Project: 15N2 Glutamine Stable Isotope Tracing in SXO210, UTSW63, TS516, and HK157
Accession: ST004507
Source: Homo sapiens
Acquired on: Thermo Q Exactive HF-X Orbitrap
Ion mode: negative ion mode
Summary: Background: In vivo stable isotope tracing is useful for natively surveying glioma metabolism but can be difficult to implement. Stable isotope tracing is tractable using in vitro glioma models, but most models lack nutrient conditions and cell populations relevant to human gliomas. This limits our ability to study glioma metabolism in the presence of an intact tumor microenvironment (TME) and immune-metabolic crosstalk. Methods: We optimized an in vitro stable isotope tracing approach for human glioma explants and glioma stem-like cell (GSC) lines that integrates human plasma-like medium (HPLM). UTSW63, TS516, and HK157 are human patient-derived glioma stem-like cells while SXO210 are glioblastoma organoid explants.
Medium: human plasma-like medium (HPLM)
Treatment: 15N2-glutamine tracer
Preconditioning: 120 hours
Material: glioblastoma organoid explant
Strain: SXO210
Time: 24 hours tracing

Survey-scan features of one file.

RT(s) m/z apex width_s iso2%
572 119.037 1.4e5 6 -
572 119.011 1.3e5 26 -
572 160.962 8.9e4 8 -
572 271.105 6.6e4 28 -
572 183.974 5.9e4 10 -
572 166.015 5.6e4 6 -
573 77.040 3.9e5 9 -
573 124.004 7.4e4 15 -
573 165.897 6.0e4 54 -
573 247.022 5.3e4 9 -
575 425.080 1.4e5 13 -
575 298.931 1.3e5 38 -
575 175.024 9.8e4 16 -
575 171.139 9.2e4 35 -
575 237.124 7.6e4 20 -
575 237.091 5.6e4 18 -
575 130.998 5.2e4 6 -
576 155.037 6.9e4 31 -
576 112.004 5.8e4 20 -
576 167.058 5.3e4 7 -
577 87.045 4.3e5 3 -
577 197.958 7.7e4 56 -
577 242.176 6.1e4 32 -
578 178.903 7.7e4 6 -
578 156.030 6.1e4 13 -
578 88.042 5.5e4 16 -
579 119.059 1.4e5 43 -
579 242.985 1.0e5 48 -
579 282.957 1.0e5 58 -
579 153.030 7.7e4 97 -
579 259.920 7.0e4 22 -
580 314.965 8.4e5 15 -
580 165.031 2.8e5 17 -
580 71.014 2.6e5 7 -
580 392.942 1.4e5 9 -
580 315.965 1.1e5 9 -
580 316.962 8.3e4 13 -
580 321.023 7.5e4 10 -
580 354.994 6.4e4 10 -
580 302.947 5.9e4 5 -
581 235.991 3.0e5 15 -
581 313.969 2.5e5 13 -
581 275.021 2.3e5 6 -
581 72.993 2.0e5 14 -
581 226.996 8.3e4 8 -
581 156.994 7.9e4 35 -
583 319.043 2.7e5 15 -
583 154.996 1.1e5 8 -
583 236.999 7.1e4 7 -
583 149.009 6.3e4 21 -
583 115.026 6.0e4 5 -
584 84.009 7.7e4 68 -
585 237.987 5.7e4 14 -
586 165.009 2.2e5 13 -
586 133.018 1.2e5 13 -
587 165.015 1.1e6 12 -
587 182.997 5.4e5 9 -
587 225.210 2.2e5 13 -
587 362.051 1.9e5 9 -
587 363.047 1.1e5 9 -
587 199.969 1.1e5 12 -
587 195.030 1.1e5 9 -
587 257.925 9.8e4 20 -
587 164.463 7.0e4 15 -
588 160.962 1.6e5 9 -
588 297.153 9.5e4 24 -
588 99.020 7.8e4 33 -
588 112.004 7.1e4 17 -
588 394.955 6.2e4 7 -
588 94.030 5.8e4 12 -
588 297.243 5.7e4 6 -
590 565.047 6.2e5 9 -
590 166.025 3.9e5 6 -
590 133.016 3.7e5 7 -
590 356.999 2.3e5 9 -
590 291.083 1.9e5 10 -
590 519.052 1.4e5 8 -
590 300.978 1.4e5 8 -
590 169.098 9.2e4 33 -
590 269.248 7.2e4 30 -
590 281.004 6.3e4 10 -
590 78.960 6.0e4 20 -
591 337.000 4.3e5 9 -
591 199.001 2.2e5 9 -
591 121.026 1.8e5 10 -
591 378.981 1.6e5 10 -
591 541.034 1.3e5 7 -
591 414.977 1.3e5 7 -
591 246.968 8.1e4 7 -
591 99.009 8.1e4 9 -
591 587.029 7.1e4 9 -
591 362.996 6.3e4 14 -
591 200.954 5.5e4 18 -
592 341.025 3.0e5 12 -
592 242.966 8.0e4 45 -
592 124.004 7.2e4 15 -
592 233.154 6.8e4 25 -
593 194.997 9.4e4 20 -
593 138.980 8.9e4 12 -
593 102.056 8.0e4 12 -
593 152.002 7.5e4 38 -
593 187.097 7.0e4 15 -
594 165.057 1.0e6 6 -
594 121.004 4.6e5 15 15
594 168.990 3.5e5 10 -
594 155.004 2.6e5 12 -
594 165.029 2.1e5 13 -
594 121.039 1.2e5 12 -
594 196.983 8.0e4 13 -
594 78.919 5.9e4 9 -
595 165.007 3.1e5 21 -
595 185.118 1.0e5 27 -
595 259.027 6.8e4 15 -
595 129.032 5.6e4 22 -
595 125.024 5.3e4 15 -
596 152.986 4.0e5 9 -
596 109.041 1.3e5 6 -
596 337.898 8.3e4 61 -
596 157.994 5.9e4 36 -
598 275.088 3.9e5 9 -
598 146.046 1.4e5 42 -
598 94.993 1.1e5 27 -
598 118.051 6.6e4 8 -
599 121.054 2.8e5 3 -
599 76.970 2.6e5 36 -
599 210.931 2.4e5 47 -
599 165.002 2.3e5 16 -
599 254.961 9.3e4 47 -
600 165.034 1.9e5 14 -
600 237.091 7.6e4 36 -
600 156.944 6.0e4 31 -
601 165.003 2.5e5 6 -
601 209.934 8.5e4 25 -
601 276.085 7.9e4 8 -
601 202.975 6.7e4 31 -
602 121.054 4.4e5 13 -
602 121.005 3.2e5 12 -
602 165.028 3.2e5 18 -
602 77.040 3.1e5 8 -
602 416.962 1.2e5 28 -
602 164.995 1.1e5 10 -
602 119.011 9.1e4 10 -
602 225.062 8.2e4 50 -
603 232.924 3.9e5 42 -
603 173.957 3.0e5 47 -
603 225.209 2.0e5 20 -
603 168.990 7.3e4 9 -
603 139.975 6.8e4 50 -
605 218.986 7.3e4 74 -
606 124.003 7.1e4 12 -
606 258.975 7.0e4 27 -
606 210.992 5.6e4 17 -
607 241.980 3.4e5 15 -
607 119.059 1.5e5 35 -
607 121.039 1.1e5 23 -
607 587.979 7.4e4 10 -
607 112.040 5.9e4 43 -
608 220.887 8.5e4 48 -
608 185.154 6.6e4 42 -
609 165.015 1.1e6 13 -
609 164.981 1.0e6 3 -
609 505.988 8.1e5 14 -
609 165.010 2.6e5 9 -
609 165.007 2.1e5 12 -
609 338.066 1.4e5 8 -
609 233.924 9.0e4 39 -
609 354.994 6.1e4 31 -
609 164.148 5.2e4 66 -
610 143.107 1.3e5 120 -
610 351.012 1.1e5 6 -
610 96.977 1.1e5 25 -
610 426.022 9.9e4 15 -
610 103.040 6.8e4 9 -
610 286.916 6.0e4 38 -
610 344.032 5.6e4 28 -
610 440.883 5.5e4 22 -
611 258.921 3.2e5 192 -
611 340.924 1.6e5 67 -
611 121.034 1.0e5 9 -
611 527.970 8.9e4 20 -
611 306.067 7.7e4 13 -
611 87.047 7.3e4 21 -
611 328.984 6.9e4 13 -
611 667.064 6.7e4 12 -
611 407.902 6.4e4 16 -
611 263.475 6.1e4 9 -
611 101.080 6.0e4 69 -
611 677.090 5.8e4 15 -
611 131.071 5.3e4 30 -
613 649.101 1.3e5 10 -
613 671.083 1.0e5 12 -
613 99.009 8.3e4 13 -
613 634.129 6.9e4 9 -
613 269.248 6.1e4 20 -
614 121.004 4.1e5 6 -
614 326.187 1.2e5 8 -
615 338.984 1.7e5 45 -
615 693.065 1.1e5 12 -
615 655.109 8.8e4 12 -
615 327.181 8.3e4 40 -
615 396.865 7.5e4 30 -
615 154.966 7.4e4 66 -
615 173.082 6.6e4 108 -
615 225.062 6.5e4 28 -
616 305.068 5.5e5 13 -
616 208.934 4.7e5 48 -
616 77.040 3.0e5 5 -
616 155.004 2.6e5 20 -
616 633.126 2.2e5 13 -
616 195.008 1.7e5 9 -
616 144.992 1.1e5 14 -
616 188.981 9.9e4 9 -
616 244.965 8.2e4 15 -
616 302.947 6.6e4 46 -
616 272.089 6.3e4 35 -
616 538.860 5.2e4 14 -
617 236.023 5.7e5 8 -
617 272.000 9.7e4 10 -
617 238.108 7.0e4 31 -
617 418.901 6.5e4 54 -
618 246.981 1.2e5 50 -
618 254.882 5.8e4 9 -
620 154.947 7.1e5 53 -
620 220.944 2.0e5 44 -
620 286.912 1.1e5 42 -
620 119.060 8.5e4 8 -
620 204.913 6.8e4 24 -
621 121.005 4.6e5 13 -
621 198.992 2.0e5 9 -
621 121.027 2.0e5 12 -
621 94.993 1.5e5 27 -
621 118.992 1.1e5 7 -
621 588.075 7.0e4 6 -
621 108.022 6.5e4 62 -
622 77.040 2.7e5 5 -
622 119.011 1.4e5 9 -
622 317.099 1.0e5 7 -
622 236.918 8.4e4 47 -
622 280.957 8.2e4 50 -
622 138.987 7.7e4 43 -
622 286.973 5.6e4 14 -
623 168.981 1.0e6 21 -
623 89.026 1.3e5 13 -
623 262.955 1.2e5 39 -
623 121.039 1.0e5 22 -
623 278.928 5.9e4 33 -
624 165.036 2.8e5 14 -
624 116.972 1.1e5 31 -
624 99.009 8.4e4 15 -
624 157.994 7.7e4 16 -
624 234.921 5.5e4 16 -
625 215.056 7.9e4 10 -
626 77.040 2.8e5 9 -
626 155.947 7.9e4 14 -
626 235.953 6.8e4 28 -
628 121.054 4.4e5 22 -
629 158.009 2.3e5 12 -
629 165.055 9.5e4 9 -
629 123.009 6.8e4 10 -
629 538.860 6.6e4 7 -
629 292.946 6.5e4 36 -
629 109.942 6.2e4 38 -
629 344.958 5.9e4 22 -
629 224.165 5.7e4 17 -
629 241.144 5.6e4 9 -
629 347.003 5.3e4 10 -
630 165.003 2.1e5 6 -
630 225.208 1.8e5 9 -
630 88.990 1.1e5 8 -
630 165.983 1.0e5 16 -
630 117.929 6.8e4 12 -
630 233.154 5.3e4 12 -
631 121.005 4.2e5 14 -
631 203.056 3.6e5 9 -
631 210.972 2.7e5 12 -
631 166.026 1.0e5 20 -
631 164.462 6.2e4 15 -
632 74.025 3.6e5 98 -
632 185.045 1.1e5 9 -
632 269.248 7.0e4 36 -
632 388.892 6.2e4 16 -
633 303.083 9.6e5 7 -
633 285.072 4.5e5 7 -
633 336.898 3.2e5 69 -
633 94.993 1.3e5 21 -
633 270.939 9.9e4 9 -
633 209.976 7.4e4 14 -
635 135.945 8.0e5 341 -
635 288.949 5.5e5 9 -
635 287.953 1.4e5 10 -
635 366.927 1.4e5 12 -
636 200.986 9.9e5 9 -
636 401.050 7.5e5 6 -
636 178.963 1.7e5 12 -
636 298.922 9.2e4 14 -
637 216.909 1.0e6 7 -
637 389.051 6.3e5 6 -
637 348.902 4.6e5 7 18
637 196.923 4.1e5 6 -
637 137.940 3.4e5 160 -
637 232.883 3.2e5 7 -
637 253.914 2.9e5 6 -
637 200.945 2.6e5 12 -
637 97.959 2.3e5 7 -
637 359.040 2.3e5 6 -
637 216.919 2.3e5 12 -
637 254.911 2.2e5 6 -
637 276.847 2.2e5 8 -
637 218.944 2.1e5 8 -
637 238.891 1.8e5 7 -
637 134.916 1.5e5 12 -
637 165.040 1.3e5 36 -
637 292.821 1.0e5 8 -
637 254.865 9.7e4 7 -
637 282.948 8.1e4 15 -
637 374.824 6.7e4 10 -
637 113.061 6.4e4 30 -
637 308.048 5.7e4 9 -
638 118.942 5.2e5 9 -
638 330.892 4.1e5 6 -
638 79.957 2.6e5 10 -
638 165.010 2.5e5 16 -
638 260.873 1.7e5 9 -
638 114.936 1.7e5 14 -
638 271.925 1.2e5 7 -
638 336.859 1.1e5 6 -
638 312.894 9.2e4 9 -
638 358.850 8.5e4 7 -
638 218.905 8.2e4 7 -
638 175.937 7.3e4 6 -
638 452.876 6.0e4 6 -
638 404.044 5.8e4 6 -
639 291.083 8.3e5 10 -
639 387.035 3.8e5 6 -
639 210.008 3.4e5 10 -
639 261.072 2.6e5 13 -
639 272.921 1.6e5 6 -
639 98.957 8.2e4 6 -
639 217.948 7.1e4 6 -
639 300.492 6.2e4 7 -
639 202.982 5.8e4 7 -
639 164.983 5.6e4 8 -
640 335.902 9.0e4 45 -
640 396.865 7.2e4 10 -
640 72.009 7.2e4 25 -
640 155.037 6.2e4 47 -
641 156.991 1.0e6 5 -
641 271.057 6.1e5 7 -
641 165.035 2.5e5 22 -
641 292.891 1.3e5 39 -
641 247.057 1.2e5 7 -
641 350.860 8.8e4 14 -
641 254.991 7.0e4 5 -
641 370.868 6.4e4 27 -
643 121.054 4.8e5 23 -
643 89.026 1.1e5 10 -
643 323.037 8.8e4 16 -
643 180.981 8.2e4 15 -
643 140.966 7.6e4 7 -
643 80.917 7.0e4 21 -
644 165.032 2.6e5 16 -
644 142.020 1.7e5 108 -
644 123.009 8.4e4 78 -
644 155.046 7.0e4 10 -
644 112.040 6.5e4 88 -
644 147.030 6.3e4 17 -
645 71.014 7.0e4 9 -
645 237.091 6.7e4 21 -
646 99.009 8.8e4 15 -
646 286.916 6.1e4 40 -
648 164.981 8.1e5 9 -
648 166.025 1.3e5 16 -
648 84.991 8.3e4 37 -
648 282.957 6.9e4 29 -
651 273.001 8.5e4 12 -
651 418.901 7.2e4 37 -
651 209.934 6.8e4 21 -
652 114.936 1.7e5 15 -
652 204.970 1.0e5 42 -
652 279.054 8.2e4 12 -
652 258.975 7.4e4 14 -
652 154.966 5.9e4 14 -
652 538.860 5.4e4 31 -
653 167.023 1.1e6 95 -
653 165.014 6.4e5 20 -
653 174.955 2.2e5 70 -
653 276.932 1.6e5 95 -
653 338.984 1.6e5 25 -
653 214.969 1.3e5 12 -
653 269.004 9.2e4 17 -
653 153.067 7.3e4 7 -
654 77.040 2.9e5 24 -
654 242.176 8.5e4 25 -
655 416.962 1.1e5 21 -
655 339.927 8.7e4 33 -
655 356.898 8.6e4 30 -
655 237.124 8.2e4 24 -
655 123.904 6.9e4 26 -
656 232.979 4.2e5 89 -
656 165.036 2.2e5 14 -
